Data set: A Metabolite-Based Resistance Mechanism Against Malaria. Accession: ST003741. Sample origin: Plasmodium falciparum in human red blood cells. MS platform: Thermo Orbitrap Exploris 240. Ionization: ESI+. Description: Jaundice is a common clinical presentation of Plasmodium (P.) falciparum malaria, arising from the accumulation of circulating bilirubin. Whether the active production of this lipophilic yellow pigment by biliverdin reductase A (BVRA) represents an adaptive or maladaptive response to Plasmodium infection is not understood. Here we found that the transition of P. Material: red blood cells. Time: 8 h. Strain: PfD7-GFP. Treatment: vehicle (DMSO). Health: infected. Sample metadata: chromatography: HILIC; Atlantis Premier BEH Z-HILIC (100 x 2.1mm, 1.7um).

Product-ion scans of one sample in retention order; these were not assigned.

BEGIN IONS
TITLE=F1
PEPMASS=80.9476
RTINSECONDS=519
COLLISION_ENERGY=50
80.9479 100
END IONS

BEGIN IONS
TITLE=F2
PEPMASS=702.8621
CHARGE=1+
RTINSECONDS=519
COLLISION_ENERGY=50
90.9763 100
115.8577 15
158.9643 39
226.9517 100
275.8440 14
END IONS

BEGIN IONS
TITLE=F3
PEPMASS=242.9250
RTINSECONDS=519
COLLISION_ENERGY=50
56.6915 69
78.6162 67
86.8679 73
153.8584 100
203.5549 83
END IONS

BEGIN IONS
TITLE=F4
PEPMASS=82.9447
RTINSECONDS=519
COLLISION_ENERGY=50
42.0337 100
66.9035 3
82.9450 6
END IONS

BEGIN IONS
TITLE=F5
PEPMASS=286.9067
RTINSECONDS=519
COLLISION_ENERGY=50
64.8162 67
81.8013 57
82.9447 70
85.5019 62
97.0127 56
114.8031 53
130.3976 58
172.4738 63
177.0666 100
274.5730 57
END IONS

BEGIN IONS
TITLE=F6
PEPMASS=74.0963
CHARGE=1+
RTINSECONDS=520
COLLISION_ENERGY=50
46.0650 11
74.0963 100
END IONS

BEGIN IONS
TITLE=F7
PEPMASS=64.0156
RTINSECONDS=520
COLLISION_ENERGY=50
47.4399 42
64.0157 100
END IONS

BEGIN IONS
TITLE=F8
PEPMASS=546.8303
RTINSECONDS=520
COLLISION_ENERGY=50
80.9479 100
120.0245 45
188.1017 42
193.1466 40
282.9243 44
452.9048 37
END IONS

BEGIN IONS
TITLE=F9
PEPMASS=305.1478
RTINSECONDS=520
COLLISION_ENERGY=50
91.0543 100
92.0578 46
145.0275 24
185.0584 36
226.2597 22
259.1439 79
END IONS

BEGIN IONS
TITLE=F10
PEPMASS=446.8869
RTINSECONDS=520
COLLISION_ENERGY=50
86.5905 54
95.1614 55
182.7266 52
184.8888 100
END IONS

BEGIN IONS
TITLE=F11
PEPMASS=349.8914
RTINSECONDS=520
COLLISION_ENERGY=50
90.9765 87
94.2707 100
END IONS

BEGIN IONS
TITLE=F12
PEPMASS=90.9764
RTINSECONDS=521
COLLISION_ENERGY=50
62.1390 52
90.9766 100
END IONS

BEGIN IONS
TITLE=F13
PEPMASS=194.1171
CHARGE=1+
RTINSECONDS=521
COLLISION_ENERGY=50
58.0651 25
107.0492 24
135.0441 100
194.1170 60
END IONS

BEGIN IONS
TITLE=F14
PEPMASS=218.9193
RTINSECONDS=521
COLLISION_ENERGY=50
51.5886 12
61.4634 13
82.9448 100
88.3617 12
90.9767 23
END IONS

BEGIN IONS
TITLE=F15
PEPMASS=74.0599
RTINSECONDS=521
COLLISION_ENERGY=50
46.0651 100
74.0601 8
END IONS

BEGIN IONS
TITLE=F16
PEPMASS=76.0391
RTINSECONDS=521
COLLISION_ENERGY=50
52.5321 100
65.5029 91
END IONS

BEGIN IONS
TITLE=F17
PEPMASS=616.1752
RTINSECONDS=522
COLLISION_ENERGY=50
79.8726 11
419.9644 15
483.1286 15
497.1452 49
498.1502 71
557.1622 68
616.1722 100
END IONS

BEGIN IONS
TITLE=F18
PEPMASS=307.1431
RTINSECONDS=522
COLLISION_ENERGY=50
70.1500 61
87.2903 55
90.9771 100
117.4313 51
128.7656 53
201.4654 63
205.4657 60
END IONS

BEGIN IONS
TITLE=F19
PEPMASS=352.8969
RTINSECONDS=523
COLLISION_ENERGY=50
80.9479 100
90.9764 81
99.3803 33
185.3220 31
275.5595 28
END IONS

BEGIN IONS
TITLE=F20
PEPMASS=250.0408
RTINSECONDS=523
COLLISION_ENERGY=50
64.1157 86
95.2094 100
124.8645 83
END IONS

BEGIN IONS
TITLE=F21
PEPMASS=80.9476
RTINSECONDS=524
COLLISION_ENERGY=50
57.6818 43
71.4884 51
80.9478 100
END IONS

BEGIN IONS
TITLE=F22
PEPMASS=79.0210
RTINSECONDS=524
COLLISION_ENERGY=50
63.9979 24
79.0211 100
END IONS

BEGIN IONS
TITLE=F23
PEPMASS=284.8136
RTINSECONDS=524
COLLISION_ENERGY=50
57.4862 81
70.0731 77
81.9684 80
88.7719 83
102.5810 100
121.1800 83
145.2564 87
186.4716 81
276.7723 82
END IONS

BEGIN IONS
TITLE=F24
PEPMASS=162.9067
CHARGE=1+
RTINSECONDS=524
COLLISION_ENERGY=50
42.3888 92
66.4496 99
80.4826 100
85.4281 98
END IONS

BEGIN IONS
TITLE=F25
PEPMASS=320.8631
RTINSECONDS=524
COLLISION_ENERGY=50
94.1310 42
103.9066 34
184.8894 100
227.0662 39
END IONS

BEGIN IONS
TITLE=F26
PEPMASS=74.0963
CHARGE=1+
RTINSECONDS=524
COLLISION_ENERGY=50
46.0651 11
74.0964 100
END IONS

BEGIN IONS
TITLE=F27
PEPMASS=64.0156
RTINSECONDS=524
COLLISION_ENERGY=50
52.2613 100
52.2901 88
61.6914 96
END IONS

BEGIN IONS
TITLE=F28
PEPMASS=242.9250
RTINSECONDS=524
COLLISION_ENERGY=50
59.8774 72
151.0293 100
167.1616 81
END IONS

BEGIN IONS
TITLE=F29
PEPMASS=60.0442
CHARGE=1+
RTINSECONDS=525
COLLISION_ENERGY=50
42.0336 3
43.0178 38
45.5120 1
53.3992 1
54.6327 1
60.0443 100
END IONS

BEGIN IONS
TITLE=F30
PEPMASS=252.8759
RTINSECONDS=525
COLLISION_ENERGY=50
58.5522 77
99.8008 71
184.8900 100
197.5240 61
END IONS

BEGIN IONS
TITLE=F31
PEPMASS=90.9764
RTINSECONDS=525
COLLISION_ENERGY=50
45.0235 93
67.3574 92
69.1867 100
74.8016 93
77.0243 100
84.8925 98
END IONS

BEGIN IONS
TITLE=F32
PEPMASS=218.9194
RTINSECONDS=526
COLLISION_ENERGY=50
53.5493 50
55.4661 48
66.5429 53
69.5243 56
80.8304 52
82.9449 100
111.8100 57
141.0714 57
174.8258 57
END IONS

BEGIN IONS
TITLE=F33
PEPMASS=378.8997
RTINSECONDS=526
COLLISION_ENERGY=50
121.8379 100
142.0605 88
160.1919 83
184.8887 92
END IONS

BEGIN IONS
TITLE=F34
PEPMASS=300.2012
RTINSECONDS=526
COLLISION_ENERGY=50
75.2982 94
75.5826 91
143.9991 100
END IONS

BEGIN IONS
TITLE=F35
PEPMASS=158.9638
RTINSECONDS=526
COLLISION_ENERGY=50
48.9348 43
72.0805 73
90.9765 100
131.1178 79
END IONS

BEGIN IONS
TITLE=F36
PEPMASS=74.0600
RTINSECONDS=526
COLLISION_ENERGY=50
46.0651 100
74.0601 8
END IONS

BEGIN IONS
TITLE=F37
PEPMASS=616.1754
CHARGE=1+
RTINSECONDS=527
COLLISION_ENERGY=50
216.0099 14
483.1245 16
497.1452 62
498.1492 98
557.1605 69
616.1769 100
END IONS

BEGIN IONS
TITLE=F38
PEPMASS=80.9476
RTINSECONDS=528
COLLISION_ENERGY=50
43.0133 59
49.8994 65
70.0668 58
80.9478 100
END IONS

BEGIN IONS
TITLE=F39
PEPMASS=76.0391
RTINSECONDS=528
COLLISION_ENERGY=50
40.7045 92
42.8183 79
72.4259 100
END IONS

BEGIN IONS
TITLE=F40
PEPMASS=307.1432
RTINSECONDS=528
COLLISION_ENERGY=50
50.1562 45
62.0584 52
66.5716 45
87.3076 42
90.9768 100
112.1285 46
113.6867 52
END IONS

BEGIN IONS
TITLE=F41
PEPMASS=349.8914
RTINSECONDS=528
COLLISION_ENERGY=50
61.3847 82
167.6844 100
178.4116 86
180.7046 96
END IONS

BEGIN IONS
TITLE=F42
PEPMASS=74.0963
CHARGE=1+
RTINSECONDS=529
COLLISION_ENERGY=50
46.0650 10
74.0964 100
END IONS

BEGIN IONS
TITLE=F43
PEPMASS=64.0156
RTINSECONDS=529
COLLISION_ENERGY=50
41.9562 87
42.5215 100
49.9611 99
60.1481 96
END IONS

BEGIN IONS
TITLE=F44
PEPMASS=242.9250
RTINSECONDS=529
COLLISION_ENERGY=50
83.9304 82
89.6460 73
111.8322 65
123.6230 72
128.7287 71
134.9997 84
140.8656 100
142.4977 80
147.7010 87
188.3596 71
212.2949 81
END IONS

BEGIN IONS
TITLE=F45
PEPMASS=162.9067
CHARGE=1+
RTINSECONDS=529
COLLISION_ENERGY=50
62.4768 88
72.8414 84
86.5742 100
94.1332 85
106.9198 91
108.3186 89
END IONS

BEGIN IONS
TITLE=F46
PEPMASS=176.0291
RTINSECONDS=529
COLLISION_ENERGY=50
43.8071 39
59.0120 39
62.3112 44
109.7470 35
138.9764 43
176.0300 100
END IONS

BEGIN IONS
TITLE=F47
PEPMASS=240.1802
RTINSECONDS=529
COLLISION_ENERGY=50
53.1614 100
90.4065 97
104.7378 91
129.5261 90
208.6056 98
END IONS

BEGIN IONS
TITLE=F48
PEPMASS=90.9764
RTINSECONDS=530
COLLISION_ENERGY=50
40.0389 92
44.6418 92
49.4460 100
50.8832 92
END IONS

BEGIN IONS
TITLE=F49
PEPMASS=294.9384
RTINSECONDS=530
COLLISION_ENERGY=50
60.3419 100
65.1584 87
125.4169 74
139.3424 82
181.3804 81
272.2293 79
276.7954 90
END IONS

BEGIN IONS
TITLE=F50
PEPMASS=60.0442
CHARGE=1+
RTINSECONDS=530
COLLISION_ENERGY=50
42.0337 3
43.0178 34
60.0443 100
END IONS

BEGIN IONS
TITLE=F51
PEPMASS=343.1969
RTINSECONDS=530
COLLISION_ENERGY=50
53.9344 28
70.0653 100
155.0545 27
168.8349 24
222.0642 28
249.8864 27
276.7268 24
285.7604 24
END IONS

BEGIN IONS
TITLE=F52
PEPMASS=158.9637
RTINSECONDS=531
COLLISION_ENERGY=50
57.4842 85
70.8805 75
72.0810 73
131.1188 100
END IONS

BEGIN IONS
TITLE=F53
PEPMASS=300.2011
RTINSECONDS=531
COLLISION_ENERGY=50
173.1443 100
186.8205 76
201.8115 76
250.1972 85
END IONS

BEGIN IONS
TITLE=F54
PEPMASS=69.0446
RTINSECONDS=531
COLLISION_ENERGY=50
48.5242 13
56.1689 11
58.2219 11
69.0446 100
END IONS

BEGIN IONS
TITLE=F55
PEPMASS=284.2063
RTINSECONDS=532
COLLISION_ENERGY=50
72.8190 79
79.1610 79
152.7269 85
249.9178 100
END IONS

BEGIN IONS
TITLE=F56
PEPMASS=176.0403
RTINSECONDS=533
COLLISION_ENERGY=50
45.7304 38
51.7109 36
60.5652 44
75.9709 36
88.7291 40
134.0193 100
END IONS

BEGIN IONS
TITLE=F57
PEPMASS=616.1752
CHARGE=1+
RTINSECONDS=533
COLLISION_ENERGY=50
483.1297 16
497.1407 51
498.1482 59
557.1630 84
616.1768 100
END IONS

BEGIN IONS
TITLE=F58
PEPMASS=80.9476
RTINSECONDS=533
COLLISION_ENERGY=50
60.1300 100
END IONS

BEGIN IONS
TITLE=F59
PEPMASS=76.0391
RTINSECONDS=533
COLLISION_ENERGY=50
76.1028 100
END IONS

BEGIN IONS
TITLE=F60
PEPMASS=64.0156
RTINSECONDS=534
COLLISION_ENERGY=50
40.3318 77
55.6401 100
END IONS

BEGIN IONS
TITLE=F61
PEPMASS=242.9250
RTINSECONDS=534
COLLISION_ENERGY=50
61.0014 100
84.6925 95
END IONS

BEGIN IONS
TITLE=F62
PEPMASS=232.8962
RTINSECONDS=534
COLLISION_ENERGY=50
57.8752 97
63.2262 95
74.6139 97
81.0656 100
98.8235 96
127.8493 94
END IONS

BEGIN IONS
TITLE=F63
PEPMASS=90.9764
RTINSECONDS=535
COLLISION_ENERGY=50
52.9577 100
77.6989 91
END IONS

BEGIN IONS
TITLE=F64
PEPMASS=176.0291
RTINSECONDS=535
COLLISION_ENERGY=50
86.9933 31
88.0029 16
103.8555 17
134.0188 100
136.9930 15
176.0277 31
END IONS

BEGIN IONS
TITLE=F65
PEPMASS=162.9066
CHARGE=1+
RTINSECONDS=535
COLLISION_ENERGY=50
41.7662 95
45.6542 91
56.4220 91
61.1017 89
62.3236 96
144.2330 100
159.6115 90
END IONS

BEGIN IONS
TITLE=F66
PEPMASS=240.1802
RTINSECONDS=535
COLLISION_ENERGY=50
74.9174 86
100.9894 84
138.1417 100
175.9057 90
END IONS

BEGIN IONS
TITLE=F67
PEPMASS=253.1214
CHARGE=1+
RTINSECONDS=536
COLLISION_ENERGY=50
64.0237 52
88.0755 73
253.1216 100
END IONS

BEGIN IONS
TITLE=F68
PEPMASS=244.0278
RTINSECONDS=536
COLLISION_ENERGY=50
51.3699 88
55.1581 83
69.6036 100
73.9462 85
111.9599 84
179.5876 91
215.7413 89
END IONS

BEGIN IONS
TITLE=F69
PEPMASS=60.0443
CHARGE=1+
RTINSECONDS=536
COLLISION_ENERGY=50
42.0337 3
43.0178 33
48.7121 1
60.0443 100
END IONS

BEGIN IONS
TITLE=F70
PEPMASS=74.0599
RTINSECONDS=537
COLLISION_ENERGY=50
46.0650 100
74.0601 8
END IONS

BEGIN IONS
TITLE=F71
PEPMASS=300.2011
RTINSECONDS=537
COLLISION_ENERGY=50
50.1498 81
51.2516 100
93.0767 92
119.9157 89
186.7563 81
211.1969 90
268.4691 88
270.6943 74
END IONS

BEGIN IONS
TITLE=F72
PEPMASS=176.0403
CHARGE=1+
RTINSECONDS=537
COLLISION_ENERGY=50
41.9298 15
52.9193 16
86.9930 35
134.0188 100
158.0306 19
END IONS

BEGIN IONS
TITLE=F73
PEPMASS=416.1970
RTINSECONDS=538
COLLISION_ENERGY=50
58.4489 98
80.7346 77
94.5909 100
END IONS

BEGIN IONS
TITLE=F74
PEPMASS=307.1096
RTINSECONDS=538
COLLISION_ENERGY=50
54.7501 17
125.2238 16
134.0187 48
176.0406 100
END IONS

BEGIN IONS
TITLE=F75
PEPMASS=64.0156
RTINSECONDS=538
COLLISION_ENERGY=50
41.8018 100
43.0563 95
43.2572 86
44.2127 100
44.2577 98
44.5222 94
45.1515 91
45.7572 87
47.1246 87
50.1660 87
50.6213 93
52.3169 93
56.5550 92
58.5937 89
END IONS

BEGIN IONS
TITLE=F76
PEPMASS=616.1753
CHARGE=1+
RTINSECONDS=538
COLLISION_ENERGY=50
151.9576 14
320.9342 13
411.6949 16
497.1398 66
498.1498 89
557.1653 82
616.1754 100
END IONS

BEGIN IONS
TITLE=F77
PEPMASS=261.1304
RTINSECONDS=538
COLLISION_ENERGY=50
60.0160 24
84.0444 52
86.0965 100
248.8870 26
261.1312 38
END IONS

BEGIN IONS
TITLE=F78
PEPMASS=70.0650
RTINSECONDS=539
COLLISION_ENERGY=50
62.5451 9
70.0650 100
END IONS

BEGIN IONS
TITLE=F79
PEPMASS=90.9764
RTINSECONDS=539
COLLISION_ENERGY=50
44.0495 81
45.0529 100
51.3778 47
58.5919 57
END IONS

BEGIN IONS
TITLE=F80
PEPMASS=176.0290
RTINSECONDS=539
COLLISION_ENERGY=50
86.9930 40
134.0191 100
158.0298 23
166.1521 15
END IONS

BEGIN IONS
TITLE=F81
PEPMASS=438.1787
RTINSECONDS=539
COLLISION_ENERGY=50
50.9482 24
134.0183 51
176.0408 100
211.9442 25
217.8301 24
END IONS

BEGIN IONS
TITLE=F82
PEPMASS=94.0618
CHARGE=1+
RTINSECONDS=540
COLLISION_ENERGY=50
44.9210 12
47.0531 100
94.0649 18
END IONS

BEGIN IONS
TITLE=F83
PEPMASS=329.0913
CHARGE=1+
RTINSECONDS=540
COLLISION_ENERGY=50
67.3747 24
79.6307 20
134.0188 65
166.8332 24
176.0409 100
191.3688 26
END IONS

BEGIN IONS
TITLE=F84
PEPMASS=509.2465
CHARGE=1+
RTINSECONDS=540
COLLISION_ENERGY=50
66.1300 68
247.1100 100
495.2752 69
END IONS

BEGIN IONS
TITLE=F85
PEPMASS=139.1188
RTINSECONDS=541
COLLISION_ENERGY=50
42.0339 57
67.9703 32
70.0651 50
92.1103 100
97.0757 39
98.0965 76
110.0841 29
111.0919 87
115.8361 26
END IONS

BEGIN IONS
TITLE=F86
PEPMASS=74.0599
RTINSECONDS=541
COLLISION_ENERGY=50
46.0650 100
74.0601 12
END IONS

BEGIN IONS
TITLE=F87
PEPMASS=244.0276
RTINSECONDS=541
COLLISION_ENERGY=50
66.7234 62
75.4984 59
155.9955 59
176.0407 100
230.3925 53
END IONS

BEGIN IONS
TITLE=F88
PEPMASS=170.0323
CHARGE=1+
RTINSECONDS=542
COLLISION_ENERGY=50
44.3325 48
67.3527 49
110.2838 51
152.0223 100
170.0309 60
END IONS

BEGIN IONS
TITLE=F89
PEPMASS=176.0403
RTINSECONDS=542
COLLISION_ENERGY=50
86.9933 41
94.9690 12
134.0188 100
158.0303 15
174.0903 12
176.0407 44
END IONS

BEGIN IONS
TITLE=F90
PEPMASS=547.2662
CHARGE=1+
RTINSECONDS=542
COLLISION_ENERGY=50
298.2582 89
387.1544 93
397.1894 100
END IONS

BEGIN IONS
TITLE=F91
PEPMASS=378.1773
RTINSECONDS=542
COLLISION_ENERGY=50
61.0666 45
117.9862 48
247.1102 100
302.3568 45
END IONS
